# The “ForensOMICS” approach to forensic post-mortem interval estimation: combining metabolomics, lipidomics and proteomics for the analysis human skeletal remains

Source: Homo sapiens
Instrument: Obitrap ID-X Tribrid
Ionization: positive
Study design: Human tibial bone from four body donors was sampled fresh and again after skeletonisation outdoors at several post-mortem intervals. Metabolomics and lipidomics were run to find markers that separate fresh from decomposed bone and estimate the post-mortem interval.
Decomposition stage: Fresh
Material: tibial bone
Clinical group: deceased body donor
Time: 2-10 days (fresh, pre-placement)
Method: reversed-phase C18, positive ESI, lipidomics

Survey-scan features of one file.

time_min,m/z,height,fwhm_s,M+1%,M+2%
6.46,652.5530,7.5e5,21,-,-
6.46,1140.8213,7.5e5,9,62,-
6.46,636.7833,7.4e5,2,-,-
6.46,685.5667,7.1e5,7,-,-
6.46,820.6010,6.9e5,7,-,-
6.46,905.6975,6.7e5,16,-,-
6.46,976.7464,6.7e5,13,-,-
6.46,800.5621,6.6e5,6,-,-
6.46,840.6558,6.6e5,10,45,-
6.46,651.4583,6.4e5,2,-,-
6.46,749.0402,6.1e5,25,-,-
6.46,614.4494,5.2e5,8,-,-
6.46,620.4394,4.8e5,4,-,-
6.46,887.6129,4.8e5,3,-,-
6.46,760.5434,4.6e5,4,76,-
6.46,532.3864,4.3e5,7,-,-
6.46,1053.7710,4.2e5,11,-,-
6.46,945.6539,4.1e5,10,-,-
6.46,923.6400,4.1e5,4,180,-
6.46,833.6374,4.0e5,4,-,-
6.46,700.5594,3.9e5,15,-,-
6.46,789.6185,3.7e5,21,-,-
6.46,642.4808,3.7e5,11,-,-
6.46,524.4539,3.7e5,21,-,-
6.46,735.0268,3.6e5,6,-,-
6.47,823.5289,4.0e5,8,72,-
6.49,782.5714,2.1e6,5,54,-
6.49,878.6426,5.8e5,8,-,-
6.49,1097.7987,4.6e5,8,-,-
6.49,487.3624,4.3e5,3,-,-
6.49,844.5889,4.0e5,10,-,-
6.49,443.3372,3.8e5,7,-,-
6.51,636.4477,4.6e5,22,-,-
6.51,827.5999,4.2e5,11,-,-
6.51,983.7156,3.9e5,6,-,-
6.52,698.5947,6.0e5,7,37,-
6.54,683.0009,6.5e5,44,-,-
6.54,550.4208,6.4e5,41,-,-
6.54,593.0898,4.9e5,13,-,-
6.54,583.4119,3.9e5,40,-,-
6.54,824.6620,2.2e6,11,55,-
6.54,712.0087,1.9e6,42,-,-
6.54,704.5125,1.7e6,21,-,-
6.54,790.5904,1.6e6,24,-,-
6.54,850.6780,1.4e6,13,-,-
6.54,798.6462,1.2e6,9,45,-
6.54,834.6827,1.1e6,8,51,-
6.54,978.7614,1.0e6,20,-,-
6.54,654.5681,8.9e5,17,-,-
6.54,592.4211,8.6e5,13,-,-
6.54,563.4047,8.3e5,39,-,-
6.54,1004.7772,7.7e5,18,-,-
6.54,934.7352,7.6e5,13,-,-
6.54,672.5278,6.6e5,8,55,-
6.54,838.6775,5.6e5,21,-,-
6.54,920.6894,5.3e5,9,-,-
6.54,807.6555,5.2e5,18,-,-
6.54,554.4642,4.9e5,12,-,-
6.54,812.6622,4.9e5,15,64,-
6.54,780.6359,4.9e5,24,-,-
6.54,519.3785,4.7e5,20,-,-
6.54,906.7022,4.6e5,13,-,-
6.54,808.5868,4.5e5,6,82,-
6.54,977.7482,3.7e5,26,-,-
6.54,796.6677,3.7e5,6,-,-
6.55,724.5083,6.5e5,6,-,-
6.57,793.0667,4.8e5,41,-,-
6.57,597.7526,4.7e5,8,-,-
6.58,1199.7747,4.1e5,5,-,-
6.59,568.7365,4.8e5,16,-,-
6.59,578.4151,4.2e5,35,-,-
6.60,682.5984,9.3e5,10,-,-
6.60,700.2360,6.4e5,5,69,62
6.63,601.4412,2.1e6,42,-,-
6.63,557.4147,1.5e6,44,-,-
6.63,513.3887,1.0e6,26,67,-
6.63,592.7556,6.1e5,21,-,-
6.63,364.3436,5.9e5,34,-,-
6.63,436.3650,4.7e5,16,-,-
6.63,554.4276,4.0e5,12,-,-
6.63,956.7763,3.8e5,20,-,-
6.63,422.3497,3.7e5,24,-,-
6.64,806.6519,1.1e6,19,-,-
6.64,851.6809,7.6e5,17,-,-
6.64,683.6025,5.0e5,10,-,-
6.64,778.6210,4.1e5,10,48,-
6.64,510.4019,3.8e5,17,-,-
6.65,578.0801,6.9e5,12,-,-
6.66,554.0610,4.9e5,8,61,-
6.66,558.4743,3.9e5,5,-,-
6.66,661.5295,3.7e5,6,-,-
6.70,566.4793,9.9e5,6,38,-
6.71,616.4600,1.2e6,25,-,-
6.71,527.9061,1.1e6,42,-,-
6.71,480.3915,4.2e5,5,-,-
6.72,623.4542,2.6e6,89,63,-
6.72,791.5615,2.6e6,24,-,-
6.72,549.4175,2.2e6,90,-,-
6.72,711.5070,2.2e6,44,42,-
6.72,689.9956,2.1e6,24,14,-
6.72,660.4865,1.6e6,65,-,-
6.72,857.6010,1.4e6,21,-,-
6.72,422.3859,1.2e6,25,-,-
6.72,466.4120,1.0e6,17,-,-
6.72,965.7105,9.9e5,12,48,-
6.72,800.0610,9.9e5,17,-,-
6.72,734.5235,9.7e5,11,-,-
6.72,510.4382,8.6e5,6,33,-
6.72,833.6720,7.2e5,4,-,-
6.72,727.0274,6.8e5,41,-,-
6.72,1005.7806,6.5e5,16,-,-
6.72,771.0536,5.9e5,16,-,-
6.72,568.4026,5.8e5,4,-,-
6.72,464.3752,5.6e5,16,31,-
6.72,804.6379,4.8e5,12,46,-
6.72,888.1138,4.7e5,4,-,-
6.72,815.0796,4.1e5,28,-,-
6.72,822.6840,4.0e5,16,-,-
6.72,598.4909,3.7e5,7,-,-
6.72,528.4401,3.7e5,15,-,-
6.73,832.6689,7.6e5,8,-,-
6.73,786.6461,3.8e5,10,-,-
6.74,680.5843,1.8e6,20,52,-
6.74,607.0968,6.7e5,21,-,-
6.75,784.5871,2.5e6,7,53,16
6.75,717.5927,1.3e6,6,44,-
6.75,657.5079,4.5e5,12,-,-
6.76,646.6153,3.7e5,4,-,-
6.77,532.4717,1.5e6,5,36,-
6.81,559.4397,4.8e5,6,42,-
6.81,470.3521,4.7e5,7,-,-
6.81,803.6019,4.3e5,16,-,-
6.82,727.5744,1.9e6,5,44,-
6.82,826.6774,1.5e6,16,-,-
6.82,631.4977,1.1e6,6,48,-
6.82,652.4510,9.3e5,5,47,-
6.82,586.4404,8.1e5,5,40,-
6.82,700.5731,8.0e5,5,33,-
6.82,519.0442,5.5e5,39,-,-
6.82,604.4986,4.5e5,6,50,-
6.82,917.7278,4.5e5,11,-,-
6.86,853.6970,1.0e6,17,-,-
6.86,827.6812,8.1e5,12,30,-
6.89,720.5555,4.6e5,6,59,-
6.89,558.4870,1.4e6,5,36,-
6.89,916.7254,7.9e5,10,-,-
6.92,667.4808,2.6e6,41,-,-
6.92,852.6932,2.0e6,16,-,-
6.92,571.9322,1.8e6,42,-,-
6.92,378.3597,1.0e6,37,-,-
6.92,408.3701,8.9e5,40,-,-
6.92,829.6177,4.9e5,10,72,-
6.93,579.4280,2.0e6,41,30,-
6.93,527.4042,1.9e6,41,-,-
6.93,755.5332,1.8e6,65,84,-
6.93,810.6826,1.6e6,10,46,-
6.93,770.5520,1.5e6,17,-,-
6.93,535.4018,1.3e6,22,67,-
6.93,505.3917,1.2e6,44,59,-
6.93,986.7669,1.2e6,15,63,-
6.93,708.5135,1.2e6,17,-,-
6.93,680.5841,9.6e5,9,-,-
6.93,690.4971,9.5e5,17,-,-
6.93,628.5010,8.8e5,7,40,-
6.93,533.7196,7.8e5,18,-,-
6.93,782.6517,7.7e5,10,62,-
6.93,878.6427,5.5e5,18,-,-
6.93,464.3752,5.3e5,17,-,-
6.93,616.9614,4.8e5,6,-,-
6.93,594.9482,4.7e5,6,-,-
6.93,865.5978,4.5e5,17,-,-
6.93,469.3627,4.5e5,10,-,-
6.93,854.7018,4.0e5,11,-,-
6.93,408.3337,3.7e5,38,-,-
6.93,445.3693,3.7e5,3,-,-
6.93,453.3997,3.7e5,17,-,-
6.94,536.1670,2.5e6,5,43,33
6.94,739.5747,7.9e5,6,47,-
6.94,766.5764,3.7e5,5,67,-
6.96,787.6071,4.8e5,6,-,-
6.99,1026.3209,2.1e6,5,87,-
6.99,1029.3200,1.0e6,5,55,31
6.99,554.4641,5.9e5,7,-,-
6.99,598.0875,4.2e5,18,-,-
6.99,539.7203,3.9e5,5,-,-
6.99,541.4165,3.7e5,42,-,-
7.00,571.4302,2.9e6,42,29,-
7.00,577.7457,6.9e5,41,-,-
7.00,534.0540,6.8e5,35,-,-
7.00,709.5169,5.6e5,14,-,-
7.00,524.7101,4.7e5,6,-,-
7.00,549.0637,4.7e5,16,-,-
7.00,519.7126,3.8e5,3,-,-
7.00,598.4905,3.7e5,13,-,-
7.01,583.0773,4.3e5,6,-,-
7.02,1028.3207,1.6e6,5,-,-
7.02,813.6225,4.1e5,7,74,-
7.03,836.6984,1.6e6,8,52,18
7.04,593.9454,2.3e6,42,44,-
7.04,667.9825,2.0e6,57,-,-
